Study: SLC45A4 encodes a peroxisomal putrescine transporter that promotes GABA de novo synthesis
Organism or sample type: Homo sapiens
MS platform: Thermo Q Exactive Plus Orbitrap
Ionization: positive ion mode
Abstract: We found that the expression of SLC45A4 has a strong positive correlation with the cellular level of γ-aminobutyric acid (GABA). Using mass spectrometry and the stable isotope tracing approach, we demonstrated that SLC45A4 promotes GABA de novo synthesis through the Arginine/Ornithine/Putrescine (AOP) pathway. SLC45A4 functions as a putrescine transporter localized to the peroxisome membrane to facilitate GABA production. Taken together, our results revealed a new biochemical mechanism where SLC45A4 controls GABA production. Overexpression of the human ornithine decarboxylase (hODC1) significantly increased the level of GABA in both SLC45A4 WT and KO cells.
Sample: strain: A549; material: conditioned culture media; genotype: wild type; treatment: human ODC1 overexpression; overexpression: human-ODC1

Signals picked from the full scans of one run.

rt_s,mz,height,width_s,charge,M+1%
363,146.980,5.4e4,10,-,-
363,194.154,4.5e4,6,-,-
363,205.033,1.0e5,6,-,-
363,111.017,9.5e4,7,-,-
363,301.021,5.5e4,6,-,-
363,249.049,5.1e4,4,-,-
363,460.312,5.0e4,10,-,-
363,205.068,4.0e4,8,-,-
363,239.127,1.1e5,4,-,-
363,180.049,8.4e4,4,-,-
363,203.934,6.5e4,4,-,-
363,254.005,5.5e4,3,-,-
363,140.057,4.6e4,5,-,-
364,182.978,8.6e4,4,-,-
364,178.022,5.7e4,5,-,-
364,119.086,4.2e4,5,-,-
365,275.110,1.7e5,3,-,-
365,231.084,1.6e5,11,-,-
365,319.136,1.1e5,2,-,-
365,323.062,6.1e4,3,-,-
365,224.881,5.9e4,3,-,-
365,78.956,5.9e4,5,-,-
365,155.964,1.6e5,5,-,-
365,239.947,6.9e4,2,-,-
365,286.943,5.5e4,2,-,-
365,363.162,5.4e4,2,-,-
365,87.067,4.6e4,7,-,-
365,205.147,4.3e4,5,-,-
365,419.315,4.1e4,5,-,-
365,302.974,1.5e5,4,-,-
365,274.936,9.8e4,3,-,-
365,227.187,5.8e4,12,-,-
365,323.929,5.5e4,2,-,-
365,345.911,5.0e4,2,-,-
365,158.097,4.2e4,7,-,-
365,161.165,4.2e4,3,-,-
366,241.116,1.6e5,8,-,-
366,402.882,1.2e5,2,-,-
366,464.883,9.3e4,2,-,-
366,526.883,8.4e4,2,-,-
366,333.188,6.7e4,3,-,-
366,156.088,1.4e5,13,-,-
366,172.058,1.4e5,5,-,-
366,400.903,1.3e5,6,-,-
366,242.100,1.2e5,7,-,-
366,241.973,1.0e5,6,-,-
366,340.882,1.0e5,2,-,-
366,198.951,6.0e4,4,-,-
366,212.936,1.1e5,3,-,-
366,242.962,9.6e4,3,-,-
366,201.110,8.8e4,3,-,-
366,262.134,8.3e4,5,-,-
367,522.924,1.9e5,4,-,-
367,399.177,1.7e5,2,-,-
367,233.099,1.7e5,9,-,-
367,321.950,1.5e5,16,-,-
367,524.904,1.4e5,3,-,-
367,252.928,1.3e5,3,-,-
367,546.884,1.3e5,3,-,-
367,599.853,1.2e5,4,-,-
367,544.906,1.1e5,6,-,-
367,285.142,1.0e5,3,-,-
367,286.126,8.9e4,3,-,-
367,262.113,8.5e4,3,-,-
367,263.985,8.2e4,4,-,-
367,245.136,8.0e4,4,-,-
367,243.121,7.5e4,3,-,-
367,422.885,7.4e4,2,-,-
367,316.934,6.4e4,3,-,-
367,315.178,5.9e4,2,-,-
367,225.035,2.2e5,6,-,-
367,285.056,1.5e5,6,-,-
367,462.903,1.5e5,4,-,-
367,708.912,1.3e5,3,-,-
367,206.028,1.2e5,6,-,-
367,229.962,9.0e4,4,-,-
367,484.885,7.9e4,2,-,-
367,360.924,7.8e4,3,-,-
367,313.235,7.4e4,3,-,-
367,228.121,6.4e4,3,-,-
367,269.142,1.8e5,2,-,-
367,365.073,1.6e5,6,-,-
367,284.993,1.3e5,12,-,-
367,191.115,1.3e5,3,-,-
367,356.913,1.2e5,3,-,-
367,301.141,1.2e5,2,-,-
367,628.886,1.0e5,3,-,-
368,337.967,1.9e5,7,-,-
368,389.229,1.3e5,4,-,-
368,135.003,2.1e5,15,-,-
368,107.967,1.9e5,83,-,-
368,448.979,1.7e5,8,-,-
368,564.909,1.6e5,2,-,-
368,287.146,1.1e5,6,-,-
368,333.955,1.1e5,3,-,-
368,130.958,2.2e5,15,-,-
368,582.273,1.5e5,9,-,-
368,189.073,1.5e5,6,-,-
368,482.906,1.5e5,4,-,-
368,331.209,1.4e5,6,-,-
368,437.235,1.4e5,3,-,-
368,386.077,1.2e5,2,-,-
368,872.917,1.2e5,3,-,-
368,563.432,1.1e5,8,-,-
369,420.993,1.0e5,3,-,-
369,333.152,1.0e5,7,-,-
369,237.967,9.6e4,6,-,-
369,216.129,9.3e4,6,-,-
369,345.988,9.1e4,4,-,-
369,697.914,2.0e5,3,-,-
369,739.906,1.7e5,9,-,-
369,326.957,1.4e5,7,-,-
369,487.189,1.1e5,4,-,-
369,304.074,9.2e4,2,-,-
369,686.924,2.1e5,6,-,-
369,465.207,1.8e5,5,-,-
369,592.939,1.6e5,7,-,-
369,543.998,1.4e5,8,-,-
369,169.980,7.2e4,2,-,-
369,289.126,1.8e5,22,-,-
369,809.440,1.5e5,6,-,-
369,704.980,1.4e5,7,-,-
369,106.046,1.2e5,5,-,-
369,520.968,1.1e5,2,-,-
369,312.165,1.0e5,2,-,-
369,941.974,1.0e5,2,-,-
369,433.286,1.0e5,2,-,-
369,522.430,9.9e4,2,-,-
370,458.970,2.0e5,8,-,-
370,818.970,1.8e5,6,-,-
370,556.009,1.7e5,3,-,-
370,322.970,1.7e5,5,-,-
370,739.417,1.5e5,3,-,-
370,486.975,1.3e5,3,-,-
370,353.976,1.2e5,7,-,-
370,602.484,1.1e5,5,-,-
370,727.939,1.1e5,3,-,-
370,608.935,1.1e5,3,-,-
370,731.908,1.1e5,3,-,-
370,404.973,9.7e4,3,-,-
370,953.952,9.3e4,2,-,-
370,656.913,1.8e5,9,-,-
370,943.923,1.8e5,6,-,-
370,960.962,1.7e5,4,-,-
370,900.974,1.5e5,2,-,-
370,212.004,1.2e5,6,-,-
370,768.439,1.2e5,3,-,-
370,74.857,9.7e4,2,-,-
370,128.907,9.4e4,15,-,-
370,888.993,9.1e4,2,-,-
370,584.943,1.8e5,6,-,-
370,528.479,1.8e5,6,-,-
370,350.791,1.7e5,8,-,-
370,573.464,1.6e5,5,-,-
370,879.463,1.5e5,6,-,-
370,951.963,1.5e5,4,-,-
370,719.927,1.5e5,7,-,-
370,493.013,1.5e5,4,-,-
370,838.461,1.4e5,6,-,-
370,626.001,1.4e5,4,-,-
370,748.003,1.4e5,4,-,-
370,432.716,1.1e5,5,-,-
370,361.234,1.0e5,7,-,-
370,522.951,8.9e4,4,-,-
371,461.995,2.0e5,9,-,-
371,622.977,2.0e5,8,-,-
371,527.993,1.8e5,5,-,-
371,934.967,1.7e5,6,-,-
371,672.006,1.1e5,2,-,-
371,725.489,9.6e4,3,-,-
371,932.443,9.3e4,2,-,-
371,713.008,9.3e4,3,-,-
371,797.459,2.2e5,4,-,-
371,132.003,2.1e5,9,-,-
371,679.515,1.8e5,2,-,-
371,486.488,1.7e5,5,-,-
371,252.980,1.6e5,9,-,-
371,105.999,1.5e5,3,-,-
371,912.953,1.4e5,3,-,-
371,440.948,1.2e5,12,-,-
371,745.613,1.1e5,10,-,-
371,623.954,2.1e5,9,-,-
371,907.980,2.0e5,4,-,-
371,498.989,1.8e5,5,-,-
371,789.948,1.5e5,8,-,-
371,389.230,1.3e5,3,-,-
371,806.990,1.2e5,3,-,-
371,645.937,1.1e5,4,-,-
372,561.484,2.1e5,6,-,-
372,871.949,1.5e5,2,-,-
372,259.115,1.3e5,16,-,-
372,133.086,1.1e5,3,-,-
372,830.950,9.6e4,3,-,-
372,772.942,9.0e4,4,-,-
372,631.004,1.9e5,5,-,-
372,727.437,1.8e5,8,-,-
372,123.003,1.7e5,6,-,-
372,82.027,1.5e5,13,-,-
372,543.941,1.4e5,4,-,-
372,638.514,1.1e5,3,-,-
372,580.993,9.4e4,5,-,-
372,742.966,9.1e4,4,-,-
372,581.461,7.3e4,2,-,-
372,919.962,2.1e5,4,-,-
372,952.940,2.0e5,8,-,-
372,750.896,1.8e5,7,-,-
372,705.956,1.8e5,9,-,-
372,569.969,1.8e5,9,-,-
372,251.952,1.7e5,13,-,-
372,189.970,1.7e5,14,-,-
372,518.014,1.4e5,7,-,-
372,266.892,1.3e5,9,-,-
373,666.001,2.1e5,5,-,-
373,809.940,1.8e5,4,-,-
373,870.939,1.7e5,7,-,-
373,674.942,1.6e5,8,-,-
373,80.948,1.6e5,10,-,-
373,765.989,1.5e5,4,-,-
373,147.998,1.4e5,15,-,-
373,520.482,1.4e5,5,-,-
373,436.012,1.4e5,6,-,-
373,672.997,1.4e5,10,-,-
373,859.971,1.3e5,2,-,-
373,271.981,1.3e5,12,-,-
373,120.987,8.2e4,6,-,-
373,646.912,2.1e5,11,-,-
373,660.963,1.8e5,9,-,-
373,599.992,1.5e5,8,-,-
373,727.928,1.5e5,3,-,-
373,604.433,1.1e5,7,-,-
373,534.899,1.0e5,2,-,-
373,892.920,1.0e5,2,-,-
373,404.973,8.3e4,3,-,-
373,920.462,1.9e5,5,-,-
373,715.956,1.6e5,4,-,-
373,222.071,1.6e5,9,-,-
373,437.235,1.2e5,7,-,-
373,801.931,1.1e5,4,-,-
373,273.095,9.3e4,10,-,-
373,666.946,1.9e5,6,-,-
373,768.438,1.7e5,3,-,-
373,604.923,1.6e5,11,-,-
373,564.909,1.5e5,8,-,-
373,698.905,1.0e5,3,-,-
373,522.950,1.0e5,4,-,-
373,74.857,7.5e4,3,-,-
374,810.916,1.6e5,10,-,-
374,254.159,9.4e4,3,-,-
374,393.209,1.7e5,13,-,-
374,832.898,1.5e5,5,-,-
374,304.074,1.2e5,2,-,-
374,520.919,1.1e5,5,-,-
374,272.185,1.1e5,2,-,-
374,740.896,9.9e4,3,-,-
374,872.917,8.7e4,6,-,-
374,358.945,1.9e5,13,-,-
374,533.909,1.6e5,6,-,-
374,419.970,1.5e5,16,-,-
374,574.910,1.5e5,10,-,-
374,586.890,1.4e5,7,-,-
374,225.205,1.4e5,4,-,-
374,532.952,9.9e4,4,-,-
374,493.013,9.7e4,4,-,-
374,231.120,6.8e4,2,-,-
375,708.912,1.3e5,6,-,-
375,602.948,2.0e5,12,-,-
375,481.917,1.9e5,5,-,-
375,411.010,1.7e5,14,-,-
375,599.854,1.6e5,12,-,-
375,446.956,1.5e5,6,-,-
375,730.895,1.1e5,5,-,-
375,191.115,1.1e5,6,-,-
375,502.941,9.6e4,2,-,-
375,648.891,9.1e4,6,-,-
375,263.146,9.1e4,2,-,-
375,914.902,9.0e4,4,-,-
375,104.009,7.8e4,8,-,-
375,602.923,7.6e4,2,-,-
375,438.942,1.8e5,8,-,-
375,544.906,1.5e5,7,-,-
375,331.209,1.5e5,7,-,-
375,277.089,1.4e5,2,-,-
375,205.068,1.0e5,2,-,-
375,552.440,6.8e4,3,-,-
376,385.210,9.6e4,4,-,-
376,177.038,9.6e4,5,-,-
376,156.042,1.6e5,6,-,-
376,526.932,7.1e4,2,-,-
376,482.906,1.5e5,3,-,-
376,356.913,1.2e5,10,-,-
376,301.141,1.0e5,4,-,-
376,345.988,8.0e4,5,-,-
376,169.980,7.4e4,5,-,-
376,303.141,7.4e4,7,-,-
376,268.915,7.3e4,2,-,-
376,501.973,5.2e4,2,-,-
377,172.058,1.6e5,7,-,-
377,438.916,1.5e5,8,-,-
377,628.888,1.3e5,6,-,-
377,189.073,1.3e5,4,-,-
377,361.234,1.2e5,8,-,-
377,237.967,1.1e5,14,-,-
377,360.924,1.1e5,5,-,-
377,262.113,1.0e5,6,-,-
377,399.178,9.7e4,2,-,-
377,286.126,9.2e4,11,-,-
377,243.120,8.4e4,6,-,-
377,626.909,1.9e5,7,-,-
377,177.134,1.7e5,6,-,-
377,285.142,8.4e4,6,-,-
377,242.962,8.0e4,5,-,-
377,129.000,7.7e4,7,-,-
377,289.162,7.0e4,10,-,-
377,481.262,6.9e4,4,-,-
377,465.267,5.5e4,6,-,-
377,199.094,5.5e4,9,-,-
377,400.903,1.9e5,8,-,-
377,522.924,1.8e5,9,-,-
377,242.100,1.4e5,7,-,-
377,422.885,1.3e5,8,-,-
377,197.090,1.2e5,4,-,-
377,333.152,1.0e5,15,-,-
377,228.121,9.4e4,5,-,-
377,614.955,7.5e4,4,-,-
377,377.214,6.1e4,6,-,-
377,650.870,5.1e4,3,-,-
377,317.208,2.1e5,15,-,-
377,252.928,1.3e5,10,-,-
377,245.136,1.1e5,8,-,-
377,223.008,5.7e4,14,-,-
378,462.904,2.1e5,6,-,-
378,524.904,1.6e5,9,-,-
378,274.936,1.3e5,10,-,-
378,630.867,1.2e5,4,-,-
378,241.973,1.1e5,14,-,-
378,287.146,1.0e5,8,-,-
378,389.230,8.6e4,5,-,-
378,380.874,5.5e4,6,-,-
378,302.974,1.7e5,14,-,-
378,546.886,1.2e5,8,-,-
378,212.936,1.3e5,9,-,-
378,566.888,4.7e4,2,-,-
379,570.847,7.0e4,5,-,-
379,241.116,1.4e5,8,-,-
379,216.129,9.5e4,11,-,-
379,248.170,7.6e4,11,-,-
379,211.960,6.8e4,6,-,-
379,281.957,4.6e4,4,-,-
379,548.865,9.2e4,7,-,-
379,155.154,4.6e4,2,-,-
379,306.884,4.0e4,12,-,-
380,526.883,1.2e5,8,-,-
380,229.962,7.4e4,20,-,-
380,450.949,5.3e4,3,-,-
380,608.886,5.2e4,5,-,-
380,213.110,4.7e4,8,-,-
380,155.964,1.6e5,22,-,-
380,464.883,9.5e4,8,-,-
380,198.951,6.2e4,10,-,-
380,257.136,4.8e4,5,-,-
380,274.171,4.3e4,3,-,-
380,402.882,1.4e5,7,-,-
380,358.918,1.4e5,9,-,-
380,340.882,1.3e5,7,-,-
380,144.927,1.3e5,25,-,-
380,486.865,9.5e4,6,-,-
380,112.112,9.2e4,44,-,-
380,345.911,6.9e4,10,-,-
380,620.885,6.1e4,9,-,-
380,424.864,5.3e4,6,-,-
380,123.100,4.1e4,30,-,-
381,129.139,1.4e5,24,-,-
381,577.871,5.1e4,7,-,-
381,152.203,9.8e4,43,-,-
381,286.943,5.3e4,16,-,-
381,200.237,4.6e4,68,-,-
381,180.087,4.8e4,36,-,-
382,147.169,4.5e4,6,-,-
382,299.968,3.8e4,4,-,-
382,206.027,1.2e5,21,-,-
382,160.181,8.2e4,42,-,-
382,127.123,7.6e4,42,-,-
382,323.929,6.2e4,15,-,-
382,617.886,5.9e4,7,-,-
382,199.192,4.4e4,2,-,-
382,279.939,5.6e4,11,-,-
382,363.162,5.0e4,6,-,-
382,119.086,4.6e4,17,-,-
382,186.916,4.0e4,2,-,-
383,105.027,1.3e5,4,-,-
383,553.913,4.2e4,6,-,-
383,134.118,4.5e4,32,-,-
383,319.895,4.5e4,11,-,-
383,289.293,3.9e4,3,-,-
383,161.165,4.5e4,44,-,-
384,275.110,1.5e5,15,-,-
384,181.170,1.2e5,25,-,-
384,319.136,8.8e4,11,-,-
384,224.881,7.4e4,17,-,-
384,239.947,7.7e4,16,-,-
